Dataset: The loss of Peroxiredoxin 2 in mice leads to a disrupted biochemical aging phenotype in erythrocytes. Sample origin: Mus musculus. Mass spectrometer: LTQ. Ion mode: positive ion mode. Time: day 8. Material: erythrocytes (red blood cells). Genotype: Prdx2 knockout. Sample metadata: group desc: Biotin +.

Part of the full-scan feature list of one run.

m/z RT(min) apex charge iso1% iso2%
650.3 5.52 2.8e4 - - -
708.4 5.52 2.8e4 - - -
556.3 5.52 2.4e4 - - -
509.6 5.52 2.4e4 - - -
861.9 5.52 2.4e4 - - -
688.4 5.52 2.0e4 - - -
672.4 5.52 1.9e4 - - -
339.1 5.52 1.9e4 - - -
566.4 5.52 1.8e4 - - -
716.4 5.52 1.8e4 - - -
636.4 5.52 1.6e4 - - -
236.2 5.52 1.4e4 - - -
598.4 5.52 1.3e4 - - -
897.2 5.52 1.2e4 - - -
536.2 5.52 1.2e4 - - -
259.1 5.52 1.1e4 - - -
676.5 5.52 1.0e4 - - -
344.3 5.53 5.4e4 - - -
437.2 5.53 3.3e4 - - -
666.3 5.53 3.2e4 - - -
668.3 5.53 2.7e4 - - -
242.3 5.53 2.0e4 - - -
628.2 5.53 1.9e4 - - -
158.2 5.53 1.3e4 - - -
368.3 5.54 5.3e4 - - -
346.2 5.54 5.0e4 - - -
432.3 5.54 4.8e4 - - -
572.3 5.54 4.4e4 - - -
823.9 5.54 4.1e4 - - -
381.2 5.54 3.6e4 - - -
580.4 5.54 3.2e4 - - -
586.2 5.54 3.1e4 - - -
876.4 5.54 2.6e4 1 57 -
347.1 5.54 2.2e4 - - -
461.3 5.54 2.1e4 - - -
689.5 5.54 1.8e4 1 63 -
232.1 5.54 1.8e4 - - -
614.4 5.54 1.6e4 - - -
247.2 5.54 1.5e4 - - -
638.6 5.54 1.5e4 - - -
641.6 5.54 1.4e4 - - -
570.0 5.54 1.1e4 - - -
264.2 5.54 1.0e4 - - -
753.4 5.54 6.7e4 1 60 -
854.6 5.54 6.5e4 - - -
744.5 5.54 5.3e4 1 60 -
335.2 5.54 3.9e4 - - -
517.4 5.54 3.8e4 - - -
574.3 5.54 3.4e4 - - -
748.4 5.54 3.2e4 - - -
781.0 5.54 2.8e4 - - -
788.4 5.54 2.7e4 - - -
636.8 5.54 2.4e4 - - -
840.3 5.54 2.3e4 - - -
802.4 5.54 2.3e4 - - -
616.5 5.54 2.0e4 - - -
351.3 5.54 1.8e4 - - -
874.5 5.54 1.7e4 - - -
218.2 5.54 1.4e4 - - -
873.4 5.54 1.2e4 - - -
942.0 5.54 1.1e4 - - -
851.9 5.54 9.6e3 - - -
243.3 5.55 5.4e4 1 24 -
728.4 5.55 5.4e4 - - -
378.2 5.55 3.3e4 - - -
561.4 5.55 2.6e4 - - -
839.2 5.55 2.0e4 - - -
909.6 5.55 1.6e4 - - -
693.7 5.55 1.4e4 - - -
577.3 5.55 1.0e4 - - -
252.2 5.55 8.4e3 - - -
341.3 5.56 5.1e4 - - -
665.4 5.56 5.0e4 - - -
366.1 5.56 4.5e4 - - -
848.5 5.56 1.7e4 - - -
620.5 5.56 1.4e4 - - -
175.2 5.56 1.3e4 - - -
184.2 5.56 1.3e4 - - -
630.6 5.56 1.2e4 - - -
741.6 5.56 8.2e3 - - -
191.1 5.56 6.8e3 - - -
380.3 5.56 6.0e4 - - -
336.3 5.56 5.8e4 - - -
292.2 5.56 5.4e4 - - -
578.2 5.56 5.1e4 1 55 -
424.4 5.56 3.7e4 - - -
564.3 5.56 3.4e4 - - -
491.3 5.56 2.0e4 - - -
291.4 5.56 1.9e4 - - -
798.5 5.56 1.8e4 - - -
213.1 5.56 1.2e4 - - -
451.2 5.56 1.0e4 - - -
153.2 5.56 1.0e4 - - -
486.2 5.57 6.2e4 - - -
182.2 5.57 2.0e4 - - -
215.1 5.57 1.7e4 - - -
864.0 5.57 1.5e4 - - -
540.2 5.57 1.4e4 - - -
211.2 5.57 1.2e4 - - -
637.6 5.57 1.1e4 - - -
290.2 5.57 8.4e3 - - -
176.2 5.57 7.1e3 - - -
508.2 5.58 2.8e4 - - -
870.6 5.58 2.6e4 - - -
797.6 5.58 2.0e4 - - -
729.8 5.58 1.2e4 - - -
815.3 5.58 9.4e3 - - -
294.2 5.58 9.3e3 - - -
379.2 5.58 9.1e3 - - -
522.4 5.58 6.5e4 - - -
270.3 5.58 4.8e4 - - -
446.4 5.58 8.3e3 - - -
792.5 5.59 4.6e4 - - -
178.2 5.59 7.4e3 - - -
179.1 5.60 7.1e3 - - -
650.5 5.60 3.3e4 1 38 -
556.2 5.60 3.0e4 1 35 -
296.2 5.60 8.8e3 - - -
433.0 5.60 8.4e3 - - -
793.5 5.61 2.9e4 - - -
791.8 5.62 2.5e4 - - -
306.2 5.62 1.6e4 - - -
403.4 5.62 1.6e4 - - -
374.6 5.62 7.9e3 - - -
404.2 5.62 5.4e4 1 26 -
706.5 5.62 3.0e4 - - -
793.1 5.62 2.4e4 - - -
765.5 5.62 1.3e4 - - -
692.3 5.63 3.4e4 1 47 -
409.6 5.63 2.4e4 - - -
570.5 5.63 1.7e4 - - -
852.3 5.63 1.5e4 - - -
778.0 5.63 1.4e4 - - -
634.4 5.63 1.3e4 - - -
766.9 5.63 9.1e3 - - -
216.3 5.63 8.6e3 - - -
658.5 5.63 7.5e3 - - -
822.5 5.63 7.5e3 - - -
495.6 5.63 7.4e3 - - -
893.6 5.64 6.1e4 - - -
547.3 5.64 4.6e4 - - -
752.1 5.64 2.8e4 - - -
802.6 5.64 2.0e4 - - -
526.3 5.64 1.9e4 1 52 -
164.2 5.64 1.8e4 - - -
160.4 5.64 1.6e4 - - -
653.6 5.64 1.5e4 1 52 -
551.3 5.64 1.3e4 - - -
474.4 5.64 1.2e4 - - -
716.3 5.64 1.2e4 - - -
678.6 5.64 9.8e3 - - -
888.5 5.64 9.3e3 - - -
851.3 5.64 9.0e3 - - -
907.5 5.64 8.6e3 - - -
914.7 5.64 8.0e3 - - -
800.6 5.64 7.4e3 - - -
697.7 5.64 6.9e3 - - -
512.1 5.64 6.3e4 - - -
541.2 5.64 4.0e4 - - -
539.2 5.64 3.4e4 - - -
567.8 5.64 3.1e4 - - -
542.3 5.64 2.8e4 - - -
540.0 5.64 2.5e4 - - -
614.5 5.64 1.2e4 - - -
477.3 5.65 4.2e4 - - -
444.2 5.65 2.2e4 - - -
857.4 5.65 2.1e4 - - -
543.3 5.65 1.8e4 - - -
241.2 5.65 1.7e4 - - -
281.2 5.65 1.7e4 - - -
882.4 5.65 1.3e4 - - -
509.6 5.65 1.2e4 - - -
569.2 5.65 1.1e4 - - -
549.3 5.65 1.1e4 - - -
143.2 5.65 9.0e3 - - -
205.1 5.66 4.4e4 - - -
468.2 5.66 3.1e4 - - -
532.1 5.66 2.9e4 - - -
422.3 5.66 2.2e4 - - -
744.6 5.66 2.2e4 - - -
256.3 5.66 2.1e4 - - -
885.6 5.66 1.8e4 - - -
518.2 5.66 1.4e4 - - -
646.5 5.66 1.4e4 - - -
699.6 5.66 1.3e4 - - -
214.2 5.66 1.1e4 - - -
910.7 5.66 1.1e4 - - -
911.9 5.66 1.1e4 - - -
291.2 5.66 8.8e3 - - -
176.1 5.66 8.1e3 - - -
770.5 5.66 3.9e4 1 52 -
408.5 5.66 3.5e4 - - -
202.1 5.66 3.0e4 - - -
464.4 5.66 2.4e4 - - -
350.3 5.66 2.4e4 - - -
352.4 5.66 2.1e4 - - -
886.4 5.66 2.1e4 - - -
306.1 5.66 1.7e4 - - -
381.1 5.66 1.4e4 - - -
664.4 5.66 1.3e4 - - -
